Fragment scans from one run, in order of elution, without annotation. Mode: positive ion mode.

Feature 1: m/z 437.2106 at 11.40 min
major: m/z 127.1181 367.9786 208.1828 252.1235 119.0908 315.1764 232.9695 395.9936 232.8997 388.1386 421.2997 141.1291 397.9597 435.2315

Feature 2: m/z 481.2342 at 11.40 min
major: m/z 441.2957
moderate: m/z 442.3008 149.0316 158.9677 188.0986 197.1046 479.2239 228.2384 243.0362 133.0997 186.1826 313.2791 207.0247 433.3329

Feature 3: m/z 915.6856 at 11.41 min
major: m/z 469.3638
moderate: m/z 494.5683 470.3672 495.5730
minor: m/z 226.9527 362.9278 913.7021 129.9874 524.6130 317.2177 471.3665 217.1239 902.5762 496.5732

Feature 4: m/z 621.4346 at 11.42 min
major: m/z 207.0985 407.2720 211.0593
moderate: m/z 603.4684 293.2054 235.1293 478.3657 619.4236 153.0484 408.2768 604.4694 291.1932 394.2646 507.3645

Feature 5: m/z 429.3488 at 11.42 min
major: m/z 226.9543
moderate: m/z 165.0924 427.2817 163.1138 149.0965 219.1439 189.1201
minor: m/z 158.9655 367.2268 135.0835 205.1240 177.0943 310.2784 201.1311

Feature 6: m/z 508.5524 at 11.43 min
major: m/z 256.3037 469.3260 442.2985 441.2903 469.3570 447.9148 470.3714 506.5413
moderate: m/z 506.5742 289.1408 471.1104 122.1033 506.3250 371.1655

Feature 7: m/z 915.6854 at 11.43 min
major: m/z 494.5656 469.3612
moderate: m/z 495.5742 470.3687 226.9525 471.3695
minor: m/z 496.5748 522.6067 362.9271 227.9615 395.3557 421.1665 471.4199 430.9197

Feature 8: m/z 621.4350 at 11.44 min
major: m/z 207.1025 619.4801 619.4116 153.0510 603.4616 407.2682 211.0569 339.1868 394.2722 313.2799 335.2560 519.3637 253.0970 507.3620

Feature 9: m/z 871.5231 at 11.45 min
major: m/z 593.2721 592.2665
moderate: m/z 594.2773 533.2511 226.9493 441.2992
minor: m/z 455.3151 595.3010 534.2618 566.8876 469.9276 869.6848 452.5103 869.7710

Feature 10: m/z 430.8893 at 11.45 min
major: m/z 226.9508
moderate: m/z 158.9631
minor: m/z 165.0877 429.3731 136.1089 429.3231 250.8886 122.1052 166.0963 226.0545 147.1183 120.0866 429.1632 204.1171

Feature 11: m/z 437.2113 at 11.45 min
major: m/z 371.1661 435.3024 395.3449 393.3002 418.3178 113.1415 232.9806 226.9617 301.2225 362.9147 420.3997
moderate: m/z 243.2957 179.1026 320.8621

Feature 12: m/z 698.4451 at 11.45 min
major: m/z 226.9527 430.9092 566.8937 311.2970
moderate: m/z 695.5063 695.5774 696.0085 696.6453 665.4711 696.5616 498.8915 169.1667 243.9411 343.2343

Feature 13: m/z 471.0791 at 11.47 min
major: m/z 469.3250 172.1163 469.2737
moderate: m/z 116.0526 226.9497 286.0373 265.9603 427.2588 173.1148 468.3780 429.2775 266.9572 413.2347 433.3556

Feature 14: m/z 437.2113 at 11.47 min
major: m/z 435.2019 215.9927 142.1821
moderate: m/z 260.9485 359.2287 389.8474 323.0360 435.2628 125.1311 282.9588 324.2171 226.1172 374.2700 132.9843

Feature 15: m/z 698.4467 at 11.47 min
major: m/z 226.9489 430.9168
moderate: m/z 311.2965 566.8891 696.5101 158.9637 498.9048 696.4744 694.6062 696.6423 431.2047 383.2153 249.1458 282.1830

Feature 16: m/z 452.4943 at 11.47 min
major: m/z 413.2671 386.1911 450.3525 317.0247 450.2069 256.2743 141.1284
moderate: m/z 163.1479 177.0901 242.2788 301.1430 187.0350 195.0726 271.3145

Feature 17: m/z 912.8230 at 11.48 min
major: m/z 494.5645
moderate: m/z 495.5664 226.9491 496.5729
minor: m/z 583.8910 362.9289 294.9371 522.5995 910.6786 519.3879 269.9693 455.3419 497.3774 430.9151

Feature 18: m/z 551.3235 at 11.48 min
major: m/z 383.1981 548.5894 254.2838 269.2996 298.3519 482.2686 481.2527 549.3029 549.4464 109.0816 365.2531 211.2473 150.1282 483.3198

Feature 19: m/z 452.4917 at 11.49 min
major: m/z 315.9141 450.3640 433.4062 380.1400 320.8841 449.3563 382.2298 433.4435 185.0977 214.2511 312.3175 405.2867 315.0095 317.2132

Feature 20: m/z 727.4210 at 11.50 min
major: m/z 724.5831 685.4360 494.5782 725.4776 226.9536 723.5920
moderate: m/z 691.9723 366.9173 725.5417 297.2104 158.9681 229.0861 519.3949 657.3566

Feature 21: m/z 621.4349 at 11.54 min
major: m/z 207.0985
moderate: m/z 519.3621 293.2080 291.1924 292.2006 520.3713 208.1019 619.4163
minor: m/z 149.0915 619.4927 226.9516 447.3835 294.2099 221.1447

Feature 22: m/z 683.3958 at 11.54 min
major: m/z 226.9506 306.2048 420.2704 421.2794
moderate: m/z 681.4056 227.9595 680.4868 307.2050 365.2606 681.4547 397.9337 469.3428 311.2980 265.9439

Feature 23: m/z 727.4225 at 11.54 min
major: m/z 723.5946 685.4288 385.1919 205.0845 226.9514 724.5093 687.4352 519.3787 297.2097 311.2874 265.9569 285.1349 443.3020 724.5920

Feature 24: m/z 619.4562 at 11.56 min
major: m/z 207.1006
moderate: m/z 447.3828 208.1035 293.2060 149.0956 291.1893 573.4802 617.4384 519.3660 617.3415
minor: m/z 292.1960 617.4877 209.1069 303.2662

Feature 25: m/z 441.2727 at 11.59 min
major: m/z 438.4971 438.2459 439.5132 436.9411 375.1401
moderate: m/z 232.0945 116.1064 288.9605 372.1674 315.1217 427.2434 226.9436 346.2187 166.0936

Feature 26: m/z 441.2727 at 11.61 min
major: m/z 438.2410 439.5139 438.4973 371.1680 439.2419 188.1032 439.3463 81.9557
moderate: m/z 299.1544 365.3522 399.2171 201.0448 275.1095 163.9240

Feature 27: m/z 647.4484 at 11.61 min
major: m/z 247.1325
moderate: m/z 599.4998 207.0997 629.4742 559.3927 379.9097 630.4880 645.3666 645.4901
minor: m/z 319.2217 430.9010 645.4481 407.2784 318.2101

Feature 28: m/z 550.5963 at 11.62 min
major: m/z 481.2598 547.5930
moderate: m/z 548.6060 130.1638 548.3566 268.3094 548.4018 393.1859 259.0624 98.1003 151.1343 503.2568 351.1713 543.3816

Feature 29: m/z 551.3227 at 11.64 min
major: m/z 481.2645
moderate: m/z 503.2411 122.0967 549.3351 374.1902 549.4107 283.2709 282.3088 507.3359 150.1286 242.2919 549.2139 313.2079 548.5580

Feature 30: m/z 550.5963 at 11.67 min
major: m/z 481.2613 464.5119 466.5248 548.5743 547.3948 463.2947 415.2091
moderate: m/z 268.2921 347.1789 172.1166 216.0867 237.9816 548.4666 140.9609

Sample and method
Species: Cyanobacteria
Acquired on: maXis
Preparation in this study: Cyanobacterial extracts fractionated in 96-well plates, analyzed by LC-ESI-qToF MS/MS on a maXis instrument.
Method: LC-ESI-qToF MS/MS, maXis
Title: Cyanobacteria
